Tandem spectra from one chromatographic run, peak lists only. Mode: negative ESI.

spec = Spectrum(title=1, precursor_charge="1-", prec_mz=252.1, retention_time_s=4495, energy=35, msms=[(110.1, 3), (127.3, 2), (135.7, 2), (138.9, 2), (153.2, 12), (160.7, 2), (163.2, 7), (165.1, 4), (181.1, 3), (183.1, 4), (191.0, 2), (193.3, 4), (195.2, 18), (206.1, 11), (207.0, 19), (208.2, 21), (209.1, 29), (215.0, 6), (215.8, 11), (217.0, 18), (223.1, 30), (224.3, 15), (226.0, 4), (233.2, 15), (234.3, 21), (235.9, 4), (248.9, 4), (252.2, 100)])

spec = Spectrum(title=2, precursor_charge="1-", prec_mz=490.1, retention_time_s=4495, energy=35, msms=[(394.2, 3), (452.3, 8), (454.3, 100), (455.2, 5), (472.3, 9)])

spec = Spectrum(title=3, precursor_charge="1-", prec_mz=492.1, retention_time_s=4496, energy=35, msms=[(396.1, 5), (445.4, 11), (446.4, 5), (448.0, 4), (454.2, 32), (455.3, 23), (456.4, 100), (457.2, 7), (474.1, 7)])

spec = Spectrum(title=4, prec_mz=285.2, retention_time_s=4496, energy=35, msms=[(171.1, 4), (223.3, 10), (225.3, 3), (239.1, 6), (241.2, 88), (249.1, 10), (257.3, 4), (267.1, 100), (268.2, 10), (269.2, 33)])

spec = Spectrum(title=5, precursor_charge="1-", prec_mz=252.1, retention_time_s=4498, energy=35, msms=[(97.0, 1), (150.9, 3), (160.6, 7), (169.2, 3), (173.9, 1), (181.0, 4), (183.1, 8), (195.2, 9), (196.2, 7), (207.0, 18), (208.2, 38), (209.2, 15), (210.7, 10), (214.8, 6), (216.8, 21), (222.0, 3), (223.2, 17), (224.0, 8), (233.3, 12), (234.2, 2), (236.2, 5), (252.2, 100)])

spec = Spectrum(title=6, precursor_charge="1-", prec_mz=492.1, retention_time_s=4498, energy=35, msms=[(219.1, 6), (445.3, 9), (446.4, 11), (454.2, 59), (455.5, 30), (456.4, 100), (457.2, 5), (463.4, 5), (474.0, 7), (475.2, 8)])

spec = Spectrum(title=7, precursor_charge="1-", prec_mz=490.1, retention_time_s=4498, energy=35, msms=[(452.4, 5), (454.3, 100), (455.4, 4), (471.6, 4), (472.5, 4)])

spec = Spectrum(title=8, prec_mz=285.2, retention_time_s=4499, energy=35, msms=[(223.2, 6), (225.1, 6), (239.2, 5), (241.2, 68), (249.2, 7), (257.2, 3), (267.1, 100), (268.1, 4), (269.3, 14)])

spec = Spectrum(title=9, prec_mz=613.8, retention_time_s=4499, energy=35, msms=[(234.9, 13), (248.0, 14), (249.4, 18), (264.9, 19), (289.3, 24), (309.1, 13), (325.3, 16), (385.6, 17), (409.2, 14), (486.0, 16), (497.2, 14), (499.6, 15), (515.6, 19), (517.1, 32), (518.0, 29), (525.6, 31), (537.4, 40), (545.0, 39), (546.3, 16), (551.9, 21), (567.2, 21), (568.3, 44), (569.2, 19), (572.3, 17), (576.0, 40), (588.6, 26), (595.1, 50), (596.1, 100)])

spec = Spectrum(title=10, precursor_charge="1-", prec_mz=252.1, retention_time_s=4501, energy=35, msms=[(99.0, 2), (111.1, 4), (129.2, 3), (141.0, 7), (162.8, 5), (168.9, 3), (180.1, 4), (182.0, 3), (193.5, 3), (196.2, 7), (197.3, 7), (206.2, 9), (208.1, 16), (209.1, 48), (209.9, 9), (214.9, 6), (217.0, 22), (223.3, 53), (224.1, 12), (233.2, 13), (234.0, 17), (234.9, 3), (235.9, 9), (237.1, 8), (252.2, 100)])

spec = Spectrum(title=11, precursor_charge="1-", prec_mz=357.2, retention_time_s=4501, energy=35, msms=[(271.2, 3), (285.3, 4), (299.4, 7), (311.1, 5), (313.1, 3), (321.3, 5), (323.3, 10), (339.3, 100), (341.3, 16)])

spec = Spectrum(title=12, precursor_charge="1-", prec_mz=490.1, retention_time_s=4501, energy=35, msms=[(343.1, 6), (452.3, 4), (454.3, 100), (455.3, 3), (473.0, 4)])

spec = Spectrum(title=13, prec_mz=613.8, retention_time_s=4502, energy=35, msms=[(200.8, 28), (222.0, 8), (283.2, 14), (297.4, 8), (349.3, 18), (380.1, 10), (395.6, 11), (396.8, 15), (414.8, 35), (415.5, 10), (417.4, 7), (455.5, 8), (480.2, 26), (517.2, 15), (518.3, 7), (545.8, 18), (554.5, 42), (566.6, 39), (567.8, 52), (568.9, 24), (569.5, 45), (573.1, 9), (577.4, 34), (578.5, 36), (581.0, 15), (595.1, 100), (595.8, 8), (599.1, 8)])

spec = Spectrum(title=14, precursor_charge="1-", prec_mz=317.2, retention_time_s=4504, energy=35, msms=[(299.3, 100)])

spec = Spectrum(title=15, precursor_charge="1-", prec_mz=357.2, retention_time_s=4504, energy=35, msms=[(257.2, 4), (285.3, 4), (299.4, 3), (313.1, 3), (339.3, 100), (341.3, 18)])

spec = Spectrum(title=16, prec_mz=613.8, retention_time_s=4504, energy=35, msms=[(289.0, 19), (299.4, 4), (327.3, 8), (349.0, 5), (351.3, 5), (360.0, 5), (369.2, 11), (456.8, 5), (511.0, 15), (517.7, 13), (529.2, 30), (532.5, 5), (545.2, 5), (552.9, 12), (553.6, 9), (557.6, 5), (565.2, 5), (567.2, 100), (568.1, 32), (569.3, 21), (577.1, 5), (584.9, 21), (585.6, 8), (590.2, 20), (591.3, 10), (593.1, 4), (595.4, 24), (596.2, 6)])

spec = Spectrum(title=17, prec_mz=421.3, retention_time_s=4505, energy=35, msms=[(139.1, 11), (159.2, 8), (198.9, 10), (202.9, 7), (265.2, 12), (285.1, 11), (292.4, 21), (305.4, 9), (319.1, 19), (325.3, 71), (339.3, 40), (353.2, 14), (357.3, 100), (359.5, 27), (363.4, 13), (367.4, 26), (375.2, 38), (377.1, 43), (378.0, 48), (384.0, 26), (385.0, 19), (386.3, 15), (393.1, 9), (393.7, 11), (394.8, 23), (403.2, 62), (404.9, 48), (421.5, 8)])

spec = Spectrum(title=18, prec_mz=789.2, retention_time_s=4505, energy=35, msms=[(281.2, 50), (340.7, 15), (342.7, 38), (353.1, 11), (381.2, 44), (417.5, 49), (456.4, 13), (457.0, 25), (458.0, 89), (459.1, 65), (481.1, 21), (584.0, 10), (625.9, 11), (638.3, 15), (681.0, 11), (692.7, 29), (700.7, 16), (701.5, 100), (710.6, 10), (715.2, 10), (742.5, 45), (743.8, 12), (744.8, 47), (752.5, 50), (762.4, 33), (768.6, 10), (770.4, 27), (772.7, 12)])

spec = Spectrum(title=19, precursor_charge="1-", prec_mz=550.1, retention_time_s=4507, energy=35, msms=[(201.8, 20), (219.9, 89), (388.4, 3), (408.2, 4), (454.2, 100), (463.6, 3), (465.9, 4), (482.2, 5), (504.2, 14), (505.3, 4), (506.5, 3), (514.1, 72), (540.7, 5)])

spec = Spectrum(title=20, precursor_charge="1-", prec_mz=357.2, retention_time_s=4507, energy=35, msms=[(323.5, 11), (339.3, 100), (341.3, 17)])

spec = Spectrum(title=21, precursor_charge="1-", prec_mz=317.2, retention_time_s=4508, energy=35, msms=[(299.2, 100), (301.2, 3)])

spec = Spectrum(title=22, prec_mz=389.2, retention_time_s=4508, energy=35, msms=[(214.9, 13), (219.1, 55), (233.4, 46), (243.0, 11), (247.5, 12), (275.1, 18), (287.5, 48), (289.4, 54), (291.3, 14), (328.9, 29), (345.5, 11), (353.3, 29), (354.3, 21), (369.3, 39), (371.1, 100), (371.8, 33)])

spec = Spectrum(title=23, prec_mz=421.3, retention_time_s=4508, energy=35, msms=[(135.9, 6), (213.9, 6), (223.2, 8), (227.2, 28), (239.4, 5), (279.2, 4), (282.1, 5), (296.1, 11), (317.4, 9), (320.9, 4), (325.2, 43), (337.2, 15), (339.3, 36), (343.4, 4), (348.4, 4), (357.2, 54), (359.4, 5), (361.1, 9), (367.3, 9), (375.2, 84), (376.8, 15), (385.3, 11), (386.0, 11), (393.4, 8), (403.4, 100), (404.0, 7), (406.3, 13), (416.3, 8)])

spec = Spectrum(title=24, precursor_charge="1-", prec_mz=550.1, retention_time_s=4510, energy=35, msms=[(201.9, 17), (219.9, 63), (448.1, 4), (450.3, 4), (454.3, 100), (460.0, 5), (477.9, 3), (491.6, 4), (503.0, 3), (503.9, 7), (513.6, 7), (514.3, 56), (531.6, 6)])

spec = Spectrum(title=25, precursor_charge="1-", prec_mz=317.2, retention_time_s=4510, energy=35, msms=[(299.3, 100)])

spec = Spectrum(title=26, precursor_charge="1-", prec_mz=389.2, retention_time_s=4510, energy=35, msms=[(143.2, 6), (144.9, 3), (173.0, 4), (187.0, 6), (191.0, 5), (219.1, 4), (233.1, 17), (247.2, 9), (257.3, 5), (261.2, 28), (269.3, 5), (270.9, 3), (275.2, 20), (289.3, 26), (295.3, 4), (301.4, 5), (303.3, 6), (315.2, 3), (331.0, 4), (342.9, 25), (345.5, 4), (353.4, 19), (355.4, 4), (371.3, 100), (372.5, 18), (373.2, 9), (373.9, 3)])

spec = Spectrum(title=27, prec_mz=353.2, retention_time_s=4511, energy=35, msms=[(257.0, 6), (259.3, 12), (283.3, 3), (285.2, 4), (306.8, 6), (309.2, 11), (315.9, 7), (317.2, 7), (319.0, 4), (335.3, 100), (336.2, 7), (337.3, 18)])

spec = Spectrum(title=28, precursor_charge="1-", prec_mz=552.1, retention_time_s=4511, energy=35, msms=[(203.8, 13), (219.9, 16), (220.8, 4), (221.8, 65), (454.3, 15), (455.2, 20), (456.3, 100), (462.3, 4), (505.6, 7), (506.4, 4), (507.4, 5), (514.3, 22), (515.5, 9), (516.2, 22), (520.7, 5), (533.3, 3), (534.1, 6)])

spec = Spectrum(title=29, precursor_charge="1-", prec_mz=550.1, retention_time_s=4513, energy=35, msms=[(201.8, 19), (219.9, 74), (400.1, 3), (454.3, 100), (456.1, 4), (460.1, 4), (465.4, 4), (473.8, 4), (483.2, 4), (492.4, 8), (503.9, 5), (505.8, 3), (506.6, 3), (513.9, 44), (532.4, 6)])

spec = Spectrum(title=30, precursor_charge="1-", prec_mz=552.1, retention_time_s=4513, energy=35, msms=[(167.0, 4), (203.8, 16), (219.8, 21), (221.0, 8), (221.8, 63), (222.8, 5), (283.3, 4), (371.8, 4), (386.2, 7), (387.1, 6), (405.1, 5), (425.0, 3), (434.1, 4), (454.1, 7), (455.3, 38), (456.2, 100), (461.5, 4), (489.7, 4), (491.4, 4), (497.9, 9), (505.4, 6), (506.1, 9), (507.0, 8), (514.2, 24), (516.1, 34), (533.2, 8), (534.3, 7), (535.0, 4)])

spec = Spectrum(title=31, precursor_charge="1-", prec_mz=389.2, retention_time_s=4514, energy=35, msms=[(173.1, 5), (187.0, 10), (191.0, 5), (215.1, 5), (218.9, 8), (233.2, 8), (247.2, 7), (253.1, 6), (261.3, 23), (271.4, 13), (275.0, 13), (289.3, 32), (293.4, 6), (297.1, 9), (303.3, 24), (311.3, 5), (315.1, 7), (329.3, 15), (343.3, 10), (345.0, 8), (346.2, 5), (347.3, 7), (353.3, 10), (355.3, 7), (357.3, 14), (371.3, 100), (372.5, 19), (373.6, 7)])

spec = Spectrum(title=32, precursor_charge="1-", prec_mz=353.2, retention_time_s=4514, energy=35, msms=[(229.2, 4), (243.2, 4), (257.2, 3), (259.4, 10), (309.3, 6), (311.4, 8), (317.3, 4), (335.3, 100), (337.3, 21)])

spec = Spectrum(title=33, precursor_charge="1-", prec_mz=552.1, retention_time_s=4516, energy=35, msms=[(203.8, 16), (219.9, 36), (220.9, 17), (221.9, 70), (245.9, 5), (259.3, 5), (358.9, 7), (381.9, 6), (386.3, 9), (403.1, 4), (421.1, 6), (454.5, 17), (455.2, 18), (456.3, 100), (477.1, 4), (479.7, 8), (483.3, 4), (493.4, 5), (495.6, 7), (498.2, 4), (505.7, 6), (506.4, 11), (514.0, 20), (514.8, 9), (516.1, 48), (533.6, 21), (534.3, 12), (537.2, 6)])

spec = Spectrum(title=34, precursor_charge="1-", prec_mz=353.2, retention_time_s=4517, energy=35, msms=[(180.7, 3), (243.0, 3), (253.3, 4), (257.2, 5), (259.3, 15), (283.4, 3), (291.3, 5), (307.1, 4), (309.1, 10), (317.9, 5), (335.2, 100), (337.3, 24)])

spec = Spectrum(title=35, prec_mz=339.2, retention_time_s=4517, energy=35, msms=[(183.0, 22), (268.4, 4), (295.1, 8), (303.2, 4), (321.3, 100), (323.3, 19)])

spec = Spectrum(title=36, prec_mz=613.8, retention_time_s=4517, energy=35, msms=[(277.2, 57), (282.0, 15), (310.2, 41), (314.2, 15), (321.2, 35), (335.3, 14), (339.1, 18), (467.1, 18), (471.8, 37), (512.2, 24), (517.3, 27), (525.1, 39), (537.7, 14), (545.1, 48), (549.7, 36), (551.3, 30), (557.0, 19), (561.0, 23), (567.1, 77), (568.1, 30), (569.7, 76), (575.4, 35), (576.3, 44), (578.4, 33), (583.9, 100), (595.2, 100), (596.2, 37), (596.9, 32)])

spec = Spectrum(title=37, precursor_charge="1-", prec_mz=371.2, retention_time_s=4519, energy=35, msms=[(285.5, 3), (325.2, 8), (327.2, 5), (335.5, 3), (343.4, 3), (353.4, 100)])

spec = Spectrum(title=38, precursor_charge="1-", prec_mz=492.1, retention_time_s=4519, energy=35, msms=[(396.3, 3), (445.4, 12), (446.3, 9), (454.3, 47), (455.6, 21), (456.3, 100), (474.0, 9), (475.2, 5)])

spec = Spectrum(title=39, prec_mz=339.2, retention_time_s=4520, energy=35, msms=[(183.0, 18), (271.1, 4), (295.3, 6), (311.2, 4), (321.3, 100), (323.3, 21), (339.2, 4)])

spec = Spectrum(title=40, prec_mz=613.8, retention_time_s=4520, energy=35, msms=[(197.1, 22), (223.6, 9), (270.9, 10), (271.5, 10), (320.0, 10), (331.1, 23), (359.3, 34), (385.0, 11), (456.4, 11), (472.5, 16), (518.4, 15), (521.3, 25), (530.1, 9), (540.5, 55), (542.9, 26), (544.2, 10), (545.2, 47), (546.2, 38), (549.9, 24), (559.8, 9), (565.4, 16), (567.2, 33), (568.0, 100), (568.6, 9), (577.6, 85), (578.3, 78), (595.3, 36), (596.3, 48)])

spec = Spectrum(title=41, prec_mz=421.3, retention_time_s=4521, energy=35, msms=[(161.8, 4), (169.3, 7), (213.3, 8), (236.0, 4), (271.3, 8), (295.0, 6), (304.8, 5), (321.1, 11), (325.4, 42), (326.4, 5), (331.9, 6), (339.4, 16), (341.7, 20), (347.4, 7), (357.4, 49), (363.8, 6), (374.0, 8), (375.1, 26), (377.1, 50), (378.0, 4), (383.2, 30), (385.2, 27), (386.4, 13), (398.8, 8), (403.3, 100), (404.0, 9), (405.2, 20), (406.1, 4)])

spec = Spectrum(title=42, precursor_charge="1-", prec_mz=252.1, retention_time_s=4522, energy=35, msms=[(123.9, 4), (145.8, 3), (148.7, 3), (162.8, 6), (179.4, 6), (180.2, 2), (182.2, 5), (182.9, 2), (184.7, 4), (193.4, 5), (195.3, 6), (197.4, 8), (200.2, 6), (204.9, 5), (207.2, 33), (208.1, 18), (209.3, 57), (210.1, 25), (215.0, 18), (215.8, 15), (217.1, 17), (222.0, 13), (223.2, 44), (224.1, 29), (233.3, 13), (235.0, 11), (244.6, 6), (252.1, 100)])

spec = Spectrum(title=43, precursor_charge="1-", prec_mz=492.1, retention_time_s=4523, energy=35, msms=[(344.8, 6), (392.6, 3), (405.0, 3), (445.5, 12), (447.5, 5), (448.2, 4), (449.2, 4), (454.3, 49), (455.4, 39), (456.3, 100), (473.5, 6)])

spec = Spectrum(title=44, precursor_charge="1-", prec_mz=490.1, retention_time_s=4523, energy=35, msms=[(444.0, 4), (452.1, 7), (454.2, 100)])

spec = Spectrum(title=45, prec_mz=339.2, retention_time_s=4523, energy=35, msms=[(129.0, 4), (183.1, 16), (183.9, 4), (293.1, 7), (295.3, 9), (303.4, 4), (321.3, 100), (322.2, 6), (323.3, 22)])

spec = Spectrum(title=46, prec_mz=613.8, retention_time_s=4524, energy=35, msms=[(221.0, 8), (271.4, 6), (311.5, 7), (339.1, 4), (341.2, 6), (344.8, 7), (414.0, 40), (425.2, 22), (441.6, 16), (455.5, 14), (463.2, 11), (502.0, 5), (515.0, 15), (517.4, 26), (533.4, 6), (546.2, 17), (551.2, 9), (561.0, 9), (567.1, 100), (568.1, 52), (569.3, 48), (571.0, 14), (574.8, 6), (578.2, 38), (595.4, 37), (596.3, 23), (598.8, 6), (611.2, 7)])

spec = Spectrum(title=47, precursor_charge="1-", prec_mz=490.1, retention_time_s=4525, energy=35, msms=[(444.0, 7), (454.2, 100), (471.9, 3)])

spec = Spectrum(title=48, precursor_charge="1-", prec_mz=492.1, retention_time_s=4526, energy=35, msms=[(445.3, 6), (446.5, 4), (454.2, 44), (455.2, 13), (456.3, 100), (473.9, 10), (475.0, 3)])

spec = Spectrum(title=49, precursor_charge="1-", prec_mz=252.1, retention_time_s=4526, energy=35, msms=[(125.1, 6), (128.9, 14), (149.1, 4), (152.1, 3), (162.7, 4), (170.1, 6), (179.0, 4), (183.1, 2), (189.0, 2), (206.5, 8), (207.1, 24), (208.0, 37), (209.2, 41), (211.1, 3), (214.9, 4), (216.7, 8), (222.0, 11), (223.2, 23), (224.2, 13), (232.7, 7), (233.4, 19), (234.2, 16), (234.9, 4), (236.1, 3), (236.8, 5), (252.1, 100)])

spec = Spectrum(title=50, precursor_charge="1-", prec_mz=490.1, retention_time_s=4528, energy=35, msms=[(443.1, 4), (454.3, 100), (472.6, 3)])

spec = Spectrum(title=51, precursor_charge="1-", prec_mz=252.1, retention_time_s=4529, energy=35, msms=[(97.1, 13), (111.8, 5), (141.1, 4), (149.0, 3), (160.9, 8), (169.1, 8), (179.0, 5), (192.0, 1), (195.3, 27), (197.3, 14), (207.5, 37), (208.3, 7), (209.1, 46), (214.8, 16), (215.9, 10), (216.8, 15), (222.2, 14), (223.4, 22), (234.1, 7), (236.9, 2), (252.2, 100)])

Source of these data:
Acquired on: LTQ-FT (Thermo Fisher Scientific)
Run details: a blank or control run
Dataset: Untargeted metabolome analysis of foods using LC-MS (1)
